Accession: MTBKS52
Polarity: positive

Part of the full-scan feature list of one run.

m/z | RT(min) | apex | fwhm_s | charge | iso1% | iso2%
115.964 | 3.33 | 1.4e1 | 4 | - | - | -
113.964 | 3.34 | 5.3e1 | 47 | - | - | -
145.933 | 3.36 | 1.6e1 | 6 | - | - | -
581.151 | 3.38 | 2.8e1 | 5 | 1 | 21 | -
599.156 | 3.41 | 4.7e1 | 4 | - | - | -
130.966 | 3.41 | 4.3e1 | 49 | - | - | -
295.158 | 3.41 | 1.5e1 | 4 | - | - | -
169.978 | 3.42 | 1.4e1 | 5 | - | - | -
339.110 | 3.42 | 2.5e1 | 4 | - | - | -
147.042 | 3.43 | 5.9e1 | 6 | - | - | -
141.957 | 3.44 | 4.4e1 | 5 | - | - | -
449.153 | 3.44 | 2.1e1 | 2 | - | - | -
111.019 | 3.45 | 3.0e1 | 8 | - | - | -
259.107 | 3.48 | 3.8e1 | 8 | - | - | -
279.139 | 3.48 | 3.7e1 | 3 | - | - | -
344.193 | 3.51 | 1.3e1 | 5 | - | - | -
102.094 | 3.54 | 1.9e1 | 6 | - | - | -
117.091 | 3.55 | 7.1e1 | 2 | - | - | -
594.794 | 3.55 | 2.8e1 | 3 | - | - | -
127.074 | 3.56 | 5.4e1 | 4 | - | - | -
279.134 | 3.57 | 3.2e1 | 3 | - | - | -
439.180 | 3.57 | 1.8e1 | 2 | - | - | -
141.958 | 3.59 | 4.3e1 | 19 | - | - | -
111.984 | 3.59 | 1.3e1 | 3 | - | - | -
724.055 | 3.60 | 2.2e1 | 2 | - | - | -
318.034 | 3.60 | 1.4e1 | 4 | - | - | -
1741.420 | 3.61 | 7.1e1 | 3 | - | - | -
607.604 | 3.61 | 5.7e1 | 3 | - | - | -
603.127 | 3.61 | 4.1e1 | 2 | - | - | -
614.145 | 3.61 | 3.9e1 | 2 | - | - | -
338.547 | 3.61 | 1.9e1 | 2 | - | - | -
598.135 | 3.61 | 1.9e1 | 3 | - | - | -
565.128 | 3.61 | 1.8e1 | 2 | - | - | -
609.605 | 3.61 | 1.5e1 | 3 | - | - | -
597.143 | 3.62 | 5.0e1 | 3 | - | - | -
634.549 | 3.62 | 1.4e1 | 4 | - | - | -
130.160 | 3.63 | 3.2e1 | 4 | - | - | -
469.031 | 3.64 | 1.6e1 | 3 | - | - | -
444.209 | 3.67 | 3.5e1 | 3 | - | - | -
845.197 | 3.67 | 2.6e1 | 3 | - | - | -
186.959 | 3.67 | 2.6e1 | 7 | - | - | -
450.104 | 3.68 | 2.6e1 | 5 | - | - | -
158.004 | 3.69 | 1.6e1 | 5 | - | - | -
565.163 | 3.69 | 1.4e1 | 6 | - | - | -
158.000 | 3.70 | 1.5e1 | 6 | - | - | -
186.962 | 3.72 | 2.5e1 | 6 | - | - | -
459.270 | 3.74 | 1.9e1 | 3 | - | - | -
128.951 | 3.75 | 4.6e1 | 41 | - | - | -
141.961 | 3.75 | 4.3e1 | 5 | - | - | -
113.965 | 3.77 | 5.6e1 | 20 | - | - | -
186.957 | 3.77 | 2.4e1 | 9 | - | - | -
102.089 | 3.77 | 1.6e1 | 6 | - | - | -
743.210 | 3.78 | 4.7e1 | 5 | - | - | -
681.071 | 3.80 | 4.6e1 | 4 | - | - | -
724.066 | 3.80 | 2.0e1 | 2 | - | - | -
1741.436 | 3.81 | 6.8e1 | 2 | 1 | 60 | -
603.127 | 3.81 | 6.0e1 | 7 | - | - | -
680.058 | 3.81 | 5.3e1 | 6 | - | - | -
407.161 | 3.83 | 3.2e1 | 2 | - | - | -
728.208 | 3.84 | 4.5e1 | 2 | - | - | -
263.137 | 3.84 | 2.0e1 | 2 | - | - | -
111.982 | 3.84 | 1.6e1 | 7 | - | - | -
635.069 | 3.85 | 6.1e1 | 5 | - | - | -
318.030 | 3.85 | 2.6e1 | 4 | - | - | -
1214.198 | 3.86 | 7.1e1 | 7 | 1 | 100 | -
619.097 | 3.86 | 3.0e1 | 3 | - | - | -
604.137 | 3.86 | 1.8e1 | 3 | - | - | -
636.092 | 3.86 | 1.8e1 | 4 | - | - | -
608.099 | 3.86 | 6.7e1 | 6 | 2 | 62 | -
600.611 | 3.87 | 1.5e1 | 3 | - | - | -
1199.217 | 3.88 | 4.4e1 | 3 | - | - | -
592.104 | 3.89 | 4.1e1 | 2 | - | - | -
1151.305 | 3.89 | 1.3e1 | 3 | - | - | -
618.059 | 3.90 | 2.6e1 | 3 | - | - | -
463.177 | 3.91 | 4.4e1 | 3 | - | - | -
486.250 | 3.91 | 3.9e1 | 3 | - | - | -
1228.234 | 3.91 | 3.1e1 | 2 | 1 | 48 | -
209.153 | 3.92 | 6.9e1 | 2 | - | - | -
385.122 | 3.92 | 3.8e1 | 3 | - | - | -
1885.380 | 3.92 | 2.6e1 | 2 | - | - | -
633.143 | 3.93 | 5.0e1 | 4 | - | - | -
1277.226 | 3.93 | 3.6e1 | 3 | - | - | -
545.036 | 3.93 | 2.7e1 | 4 | - | - | -
447.094 | 3.94 | 4.9e1 | 4 | - | - | -
628.158 | 3.94 | 2.1e1 | 4 | - | - | -
754.061 | 3.94 | 1.9e1 | 4 | - | - | -
582.162 | 3.96 | 4.1e1 | 2 | - | - | -
332.220 | 3.96 | 2.1e1 | 2 | - | - | -
727.212 | 3.97 | 6.3e1 | 3 | - | - | -
728.203 | 3.97 | 3.1e1 | 3 | - | - | -
325.139 | 3.97 | 2.4e1 | 3 | - | - | -
115.968 | 3.97 | 1.4e1 | 4 | - | - | -
552.301 | 3.98 | 3.1e1 | 3 | - | - | -
341.134 | 3.98 | 1.5e1 | 2 | - | - | -
113.966 | 3.99 | 5.0e1 | 15 | - | - | -
112.013 | 3.99 | 1.3e1 | 7 | - | - | -
186.956 | 4.00 | 2.3e1 | 9 | - | - | -
632.302 | 4.00 | 1.4e1 | 4 | - | - | -
582.150 | 4.01 | 5.6e1 | 3 | - | - | -
207.141 | 4.01 | 3.8e1 | 3 | - | - | -
442.120 | 4.02 | 6.1e1 | 3 | - | - | -
355.067 | 4.02 | 1.8e1 | 3 | - | - | -
191.140 | 4.03 | 6.3e1 | 3 | - | - | -
127.075 | 4.03 | 4.5e1 | 3 | - | - | -
352.163 | 4.03 | 2.6e1 | 2 | - | - | -
141.959 | 4.04 | 4.2e1 | 18 | - | - | -
660.811 | 4.04 | 2.2e1 | 3 | - | - | -
582.141 | 4.05 | 1.7e1 | 3 | - | - | -
433.106 | 4.07 | 3.0e1 | 4 | - | - | -
958.149 | 4.07 | 2.7e1 | 3 | - | - | -
569.149 | 4.07 | 1.7e1 | 4 | - | - | -
619.076 | 4.07 | 1.6e1 | 4 | - | - | -
436.013 | 4.08 | 4.7e1 | 4 | - | - | -
293.066 | 4.09 | 4.9e1 | 4 | - | - | -
701.086 | 4.09 | 2.8e1 | 3 | - | - | -
610.253 | 4.11 | 3.7e1 | 7 | - | - | -
593.131 | 4.11 | 1.3e1 | 3 | - | - | -
151.041 | 4.13 | 4.3e1 | 3 | - | - | -
957.139 | 4.15 | 2.1e1 | 4 | - | - | -
1693.443 | 4.16 | 7.1e1 | 2 | 1 | 107 | -
664.077 | 4.16 | 6.0e1 | 3 | - | - | -
445.111 | 4.16 | 2.7e1 | 3 | - | - | -
620.069 | 4.16 | 2.0e1 | 2 | - | - | -
956.106 | 4.16 | 2.0e1 | 3 | - | - | -
618.562 | 4.16 | 1.5e1 | 3 | - | - | -
618.061 | 4.17 | 6.2e1 | 4 | - | - | -
592.120 | 4.17 | 4.5e1 | 4 | - | - | -
603.115 | 4.17 | 2.7e1 | 5 | - | - | -
659.108 | 4.17 | 1.8e1 | 4 | - | - | -
569.822 | 4.17 | 1.5e1 | 3 | - | - | -
592.106 | 4.18 | 5.6e1 | 5 | - | - | -
331.158 | 4.19 | 1.7e1 | 5 | - | - | -
181.050 | 4.19 | 6.5e1 | 4 | - | - | -
141.960 | 4.20 | 4.5e1 | 3 | - | - | -
612.154 | 4.20 | 1.9e1 | 5 | - | - | -
484.232 | 4.21 | 5.4e1 | 4 | - | - | -
757.218 | 4.23 | 4.6e1 | 5 | - | - | -
758.210 | 4.23 | 2.3e1 | 5 | - | - | -
111.983 | 4.23 | 1.3e1 | 9 | - | - | -
463.117 | 4.25 | 1.7e1 | 3 | - | - | -
237.191 | 4.26 | 6.7e1 | 3 | - | - | -
325.041 | 4.27 | 2.6e1 | 4 | - | - | -
558.248 | 4.27 | 1.6e1 | 4 | - | - | -
449.105 | 4.28 | 4.4e1 | 4 | - | - | -
1247.219 | 4.28 | 1.5e1 | 3 | - | - | -
690.100 | 4.28 | 1.4e1 | 3 | - | - | -
617.143 | 4.29 | 7.0e1 | 4 | - | - | -
1784.498 | 4.29 | 5.1e1 | 2 | - | - | -
945.667 | 4.29 | 1.6e1 | 3 | - | - | -
536.227 | 4.30 | 2.8e1 | 4 | - | - | -
594.158 | 4.30 | 4.7e1 | 2 | - | - | -
529.040 | 4.30 | 2.9e1 | 5 | - | - | -
636.253 | 4.30 | 2.6e1 | 5 | - | - | -
945.131 | 4.30 | 1.4e1 | 4 | - | - | -
577.154 | 4.32 | 4.5e1 | 4 | - | - | -
279.170 | 4.32 | 3.9e1 | 2 | - | - | -
112.013 | 4.33 | 1.3e1 | 5 | - | - | -
186.955 | 4.35 | 3.0e1 | 4 | - | - | -
141.955 | 4.35 | 3.3e1 | 5 | - | - | -
518.218 | 4.38 | 1.7e1 | 3 | - | - | -
202.089 | 4.39 | 5.3e1 | 4 | - | - | -
337.060 | 4.39 | 4.8e1 | 2 | - | - | -
105.032 | 4.39 | 4.4e1 | 3 | - | - | -
665.089 | 4.39 | 2.2e1 | 5 | - | - | -
520.322 | 4.39 | 1.8e1 | 3 | - | - | -
472.035 | 4.39 | 1.4e1 | 3 | - | - | -
755.181 | 4.40 | 6.3e1 | 3 | - | - | -
664.086 | 4.40 | 3.0e1 | 6 | - | - | -
147.049 | 4.40 | 2.3e1 | 4 | - | - | -
1381.362 | 4.41 | 5.1e1 | 3 | - | - | -
1543.394 | 4.41 | 3.9e1 | 2 | - | - | -
177.054 | 4.41 | 1.3e1 | 5 | - | - | -
1411.370 | 4.41 | 7.2e1 | 3 | - | - | -
1249.354 | 4.41 | 3.0e1 | 2 | - | - | -
1435.326 | 4.41 | 2.3e1 | 3 | - | - | -
840.144 | 4.41 | 2.1e1 | 4 | - | - | -
624.160 | 4.42 | 6.3e1 | 3 | - | - | -
647.153 | 4.42 | 5.4e1 | 5 | - | - | -
1573.418 | 4.42 | 3.5e1 | 3 | - | - | -
1465.314 | 4.42 | 2.6e1 | 3 | - | - | -
651.637 | 4.42 | 2.0e1 | 3 | - | - | -
628.471 | 4.43 | 5.5e1 | 3 | - | - | -
801.193 | 4.43 | 4.8e1 | 2 | - | - | -
786.203 | 4.43 | 2.9e1 | 5 | - | - | -
841.109 | 4.43 | 2.3e1 | 4 | - | - | -
652.126 | 4.43 | 1.6e1 | 4 | - | - | -
102.092 | 4.45 | 1.6e1 | 11 | - | - | -
804.444 | 4.46 | 1.6e1 | 4 | - | - | -
468.230 | 4.47 | 3.9e1 | 3 | - | - | -
593.148 | 4.47 | 2.7e1 | 3 | - | - | -
112.013 | 4.47 | 1.4e1 | 6 | - | - | -
736.750 | 4.48 | 5.1e1 | 3 | - | - | -
128.951 | 4.48 | 4.5e1 | 16 | - | - | -
475.243 | 4.48 | 1.8e1 | 3 | - | - | -
611.159 | 4.49 | 5.5e1 | 11 | - | - | -
496.217 | 4.49 | 4.4e1 | 2 | - | - | -
186.957 | 4.49 | 2.9e1 | 3 | - | - | -
141.959 | 4.50 | 4.4e1 | 13 | - | - | -
771.211 | 4.51 | 6.9e1 | 4 | 1 | 56 | -
577.148 | 4.52 | 3.7e1 | 5 | - | - | -
802.233 | 4.52 | 3.5e1 | 3 | - | - | -
594.149 | 4.52 | 1.8e1 | 7 | - | - | -
515.234 | 4.52 | 1.7e1 | 4 | - | - | -
777.080 | 4.52 | 3.4e1 | 3 | - | - | -
699.141 | 4.53 | 2.9e1 | 4 | - | - | -
682.143 | 4.54 | 7.2e1 | 3 | - | - | -
110.017 | 4.57 | 1.4e1 | 9 | - | - | -
130.967 | 4.57 | 5.1e1 | 14 | - | - | -
158.006 | 4.57 | 2.1e1 | 4 | - | - | -
102.094 | 4.58 | 1.3e1 | 5 | - | - | -
141.962 | 4.59 | 3.9e1 | 4 | - | - | -
596.172 | 4.60 | 3.6e1 | 4 | - | - | -
379.102 | 4.61 | 1.4e1 | 4 | - | - | -
565.140 | 4.61 | 1.3e1 | 3 | - | - | -
581.145 | 4.62 | 4.3e1 | 3 | - | - | -
356.228 | 4.62 | 3.8e1 | 3 | - | - | -
363.143 | 4.62 | 3.7e1 | 4 | - | - | -
163.131 | 4.63 | 5.5e1 | 4 | - | - | -
233.082 | 4.63 | 4.6e1 | 4 | - | - | -
137.061 | 4.65 | 5.6e1 | 4 | - | - | -
324.133 | 4.65 | 5.3e1 | 3 | - | - | -
556.100 | 4.65 | 2.0e1 | 3 | - | - | -
577.151 | 4.68 | 6.2e1 | 10 | - | - | -
667.181 | 4.68 | 2.0e1 | 3 | - | - | -
540.242 | 4.68 | 4.8e1 | 4 | - | - | -
522.213 | 4.68 | 2.3e1 | 2 | - | - | -
158.008 | 4.68 | 1.9e1 | 5 | - | - | -
754.265 | 4.71 | 2.6e1 | 3 | - | - | -
735.891 | 4.72 | 1.6e1 | 5 | - | - | -
557.167 | 4.73 | 5.0e1 | 4 | - | - | -
128.955 | 4.74 | 4.7e1 | 4 | - | - | -
655.189 | 4.75 | 6.6e1 | 4 | - | - | -
344.259 | 4.76 | 4.4e1 | 4 | - | - | -
154.998 | 4.76 | 1.4e1 | 3 | - | - | -
577.157 | 4.78 | 6.9e1 | 6 | - | - | -
325.109 | 4.78 | 1.3e1 | 4 | - | - | -
186.959 | 4.79 | 2.7e1 | 7 | - | - | -
473.176 | 4.79 | 1.5e1 | 3 | - | - | -
578.156 | 4.80 | 2.4e1 | 4 | - | - | -
141.960 | 4.81 | 5.1e1 | 24 | - | - | -
128.953 | 4.82 | 4.7e1 | 4 | - | - | -
207.063 | 4.83 | 5.6e1 | 4 | - | - | -
854.129 | 4.84 | 7.2e1 | 3 | 1 | 85 | -
147.043 | 4.84 | 6.3e1 | 3 | - | - | -
678.077 | 4.85 | 3.3e1 | 4 | - | - | -
813.172 | 4.85 | 3.3e1 | 2 | - | - | -
763.168 | 4.85 | 2.0e1 | 4 | - | - | -
1602.443 | 4.85 | 1.4e1 | 3 | - | - | -
177.054 | 4.85 | 7.0e1 | 5 | - | - | -
147.046 | 4.85 | 5.8e1 | 5 | - | - | -
1624.329 | 4.85 | 3.0e1 | 3 | - | - | -
856.156 | 4.85 | 2.3e1 | 4 | - | - | -
858.136 | 4.85 | 1.3e1 | 3 | - | - | -
1542.404 | 4.86 | 6.2e1 | 3 | - | - | -
1511.405 | 4.86 | 4.5e1 | 2 | 1 | 70 | -
1571.414 | 4.86 | 4.4e1 | 3 | - | - | -
772.452 | 4.86 | 3.1e1 | 4 | - | - | -
479.103 | 4.86 | 1.6e1 | 4 | - | - | -
1541.420 | 4.87 | 6.5e1 | 4 | - | - | -
1595.327 | 4.87 | 5.3e1 | 4 | - | - | -
793.184 | 4.87 | 4.2e1 | 5 | - | - | -
1263.328 | 4.87 | 3.8e1 | 2 | - | - | -
797.657 | 4.87 | 3.5e1 | 4 | - | - | -
770.200 | 4.88 | 4.5e1 | 5 | - | - | -
798.168 | 4.88 | 3.2e1 | 4 | - | - | -
649.076 | 4.88 | 3.0e1 | 5 | 1 | 34 | -
809.165 | 4.88 | 2.6e1 | 4 | - | - | -
648.080 | 4.89 | 3.4e1 | 5 | - | - | -
414.063 | 4.89 | 2.2e1 | 5 | - | - | -
433.108 | 4.89 | 1.4e1 | 5 | - | - | -
624.274 | 4.90 | 3.1e1 | 12 | - | - | -
111.984 | 4.91 | 1.6e1 | 11 | - | - | -
851.251 | 4.92 | 3.1e1 | 4 | - | - | -
175.146 | 4.93 | 6.1e1 | 2 | - | - | -
112.956 | 4.93 | 1.3e1 | 5 | - | - | -
186.957 | 4.94 | 2.3e1 | 5 | - | - | -
207.062 | 4.95 | 5.8e1 | 2 | - | - | -
111.019 | 4.95 | 5.0e1 | 9 | - | - | -
102.090 | 4.95 | 1.7e1 | 3 | - | - | -
595.169 | 4.96 | 7.2e1 | 13 | - | - | -
579.160 | 4.96 | 5.0e1 | 4 | 1 | 38 | -
154.993 | 4.96 | 1.5e1 | 9 | - | - | -
567.166 | 4.96 | 5.8e1 | 3 | - | - | -
578.150 | 4.96 | 3.2e1 | 7 | - | - | -
596.161 | 4.96 | 2.9e1 | 10 | - | - | -
273.161 | 4.96 | 1.3e1 | 3 | - | - | -
355.115 | 4.97 | 5.2e1 | 4 | - | - | -
424.240 | 4.97 | 1.7e1 | 3 | - | - | -
110.014 | 4.97 | 1.4e1 | 3 | - | - | -
182.188 | 4.98 | 4.4e1 | 4 | - | - | -
607.173 | 4.98 | 1.3e1 | 5 | - | - | -
113.964 | 5.00 | 6.2e1 | 28 | - | - | -
594.273 | 5.01 | 4.6e1 | 8 | - | - | -
510.235 | 5.01 | 4.1e1 | 3 | - | - | -
186.953 | 5.01 | 2.7e1 | 5 | - | - | -
438.105 | 5.02 | 6.2e1 | 3 | - | - | -
189.089 | 5.02 | 4.0e1 | 3 | - | - | -
493.137 | 5.04 | 3.1e1 | 5 | - | - | -
701.181 | 5.04 | 2.3e1 | 6 | - | - | -
331.084 | 5.05 | 3.3e1 | 3 | - | - | -
341.137 | 5.07 | 2.4e1 | 3 | - | - | -
509.127 | 5.08 | 7.1e1 | 3 | - | - | -
186.956 | 5.08 | 3.2e1 | 12 | - | - | -
599.139 | 5.09 | 1.5e1 | 5 | - | - | -
111.018 | 5.10 | 4.4e1 | 11 | - | - | -
127.041 | 5.10 | 2.3e1 | 2 | - | - | -
442.226 | 5.11 | 5.1e1 | 3 | - | - | -
163.063 | 5.11 | 3.2e1 | 3 | - | - | -
177.055 | 5.11 | 1.7e1 | 6 | - | - | -
112.959 | 5.11 | 1.6e1 | 6 | - | - | -
115.962 | 5.11 | 1.5e1 | 7 | - | - | -
358.269 | 5.12 | 2.5e1 | 3 | - | - | -
102.093 | 5.12 | 1.6e1 | 7 | - | - | -
552.251 | 5.12 | 3.4e1 | 4 | - | - | -
110.017 | 5.12 | 1.9e1 | 3 | - | - | -
595.162 | 5.13 | 5.6e1 | 4 | - | - | -
133.098 | 5.13 | 2.0e1 | 3 | - | - | -
209.151 | 5.13 | 1.6e1 | 3 | - | - | -
787.204 | 5.14 | 5.2e1 | 5 | - | - | -
112.013 | 5.14 | 1.8e1 | 11 | - | - | -
154.991 | 5.15 | 1.9e1 | 4 | - | - | -
112.016 | 5.15 | 1.8e1 | 10 | - | - | -
115.966 | 5.16 | 1.4e1 | 14 | - | - | -
588.315 | 5.17 | 4.3e1 | 4 | - | - | -
655.181 | 5.17 | 2.1e1 | 3 | - | - | -
130.967 | 5.18 | 4.9e1 | 36 | - | - | -
800.166 | 5.18 | 3.6e1 | 4 | - | - | -
169.978 | 5.18 | 1.5e1 | 3 | - | - | -
351.074 | 5.22 | 3.1e1 | 4 | - | - | -
209.152 | 5.23 | 3.2e1 | 3 | - | - | -
769.148 | 5.23 | 2.6e1 | 4 | - | - | -
105.034 | 5.24 | 2.2e1 | 2 | - | - | -
123.041 | 5.24 | 1.9e1 | 2 | - | - | -
110.018 | 5.25 | 2.1e1 | 7 | - | - | -
111.983 | 5.25 | 2.1e1 | 9 | - | - | -
875.167 | 5.27 | 1.8e1 | 3 | - | - | -
772.211 | 5.27 | 1.6e1 | 5 | - | - | -
588.078 | 5.28 | 6.7e1 | 4 | - | - | -
332.085 | 5.28 | 2.2e1 | 4 | - | - | -
1040.171 | 5.29 | 4.3e1 | 2 | - | - | -
989.249 | 5.29 | 2.3e1 | 3 | - | - | -
1017.236 | 5.30 | 2.6e1 | 2 | - | - | -
758.203 | 5.30 | 2.2e1 | 4 | - | - | -
522.243 | 5.31 | 3.4e1 | 6 | - | - | -
215.185 | 5.31 | 2.6e1 | 3 | - | - | -
111.979 | 5.31 | 1.8e1 | 4 | - | - | -
999.243 | 5.32 | 6.0e1 | 3 | - | - | -
301.067 | 5.32 | 1.3e1 | 4 | - | - | -
845.211 | 5.34 | 6.0e1 | 2 | - | - | -
799.174 | 5.34 | 4.8e1 | 4 | - | - | -
195.133 | 5.34 | 4.4e1 | 3 | - | - | -
186.958 | 5.35 | 2.3e1 | 6 | - | - | -
115.960 | 5.35 | 1.9e1 | 5 | - | - | -
835.247 | 5.39 | 5.0e1 | 3 | - | - | -
158.002 | 5.39 | 1.8e1 | 3 | - | - | -
141.960 | 5.40 | 6.2e1 | 36 | - | - | -
859.193 | 5.41 | 1.5e1 | 5 | - | - | -
112.961 | 5.41 | 1.3e1 | 8 | - | - | -
867.251 | 5.42 | 1.3e1 | 5 | - | - | -
128.951 | 5.43 | 4.8e1 | 44 | - | - | -
520.219 | 5.43 | 3.5e1 | 5 | - | - | -
182.976 | 5.43 | 1.7e1 | 7 | - | - | -
169.979 | 5.43 | 1.7e1 | 5 | - | - | -
149.027 | 5.44 | 1.3e1 | 7 | - | - | -
141.957 | 5.45 | 5.1e1 | 9 | - | - | -
102.093 | 5.45 | 1.8e1 | 11 | - | - | -
491.121 | 5.46 | 3.8e1 | 3 | - | - | -
113.965 | 5.47 | 6.2e1 | 13 | - | - | -
186.959 | 5.47 | 3.7e1 | 6 | - | - | -
158.002 | 5.47 | 1.7e1 | 3 | - | - | -
111.984 | 5.49 | 2.0e1 | 11 | - | - | -
332.091 | 5.51 | 2.0e1 | 3 | - | - | -
759.208 | 5.52 | 6.6e1 | 3 | - | - | -
514.153 | 5.52 | 3.5e1 | 4 | - | - | -
711.183 | 5.52 | 2.0e1 | 5 | - | - | -
775.180 | 5.52 | 2.0e1 | 4 | - | - | -
747.210 | 5.52 | 1.6e1 | 3 | - | - | -
114.967 | 5.53 | 1.8e1 | 3 | - | - | -
671.184 | 5.54 | 4.5e1 | 4 | - | - | -
110.019 | 5.54 | 1.5e1 | 5 | - | - | -
557.157 | 5.56 | 6.4e1 | 4 | 1 | 30 | -
511.185 | 5.56 | 2.8e1 | 3 | - | - | -
111.987 | 5.56 | 2.2e1 | 5 | - | - | -
451.227 | 5.56 | 1.9e1 | 5 | - | - | -
574.172 | 5.57 | 1.4e1 | 4 | - | - | -
666.204 | 5.58 | 2.5e1 | 3 | - | - | -
130.966 | 5.59 | 5.2e1 | 31 | - | - | -
468.234 | 5.63 | 5.3e1 | 4 | - | - | -
100.509 | 5.64 | 1.5e1 | 11 | - | - | -
563.283 | 5.65 | 5.0e1 | 3 | - | - | -
128.953 | 5.65 | 4.3e1 | 10 | - | - | -
519.251 | 5.65 | 2.8e1 | 3 | - | - | -
581.306 | 5.65 | 1.5e1 | 3 | - | - | -
859.190 | 5.69 | 1.8e1 | 4 | - | - | -
158.001 | 5.69 | 1.7e1 | 6 | - | - | -
741.190 | 5.71 | 2.9e1 | 3 | - | - | -
112.013 | 5.71 | 2.2e1 | 8 | - | - | -
773.225 | 5.74 | 2.4e1 | 4 | - | - | -
772.197 | 5.75 | 3.4e1 | 3 | - | - | -
213.149 | 5.77 | 7.2e1 | 4 | - | - | -
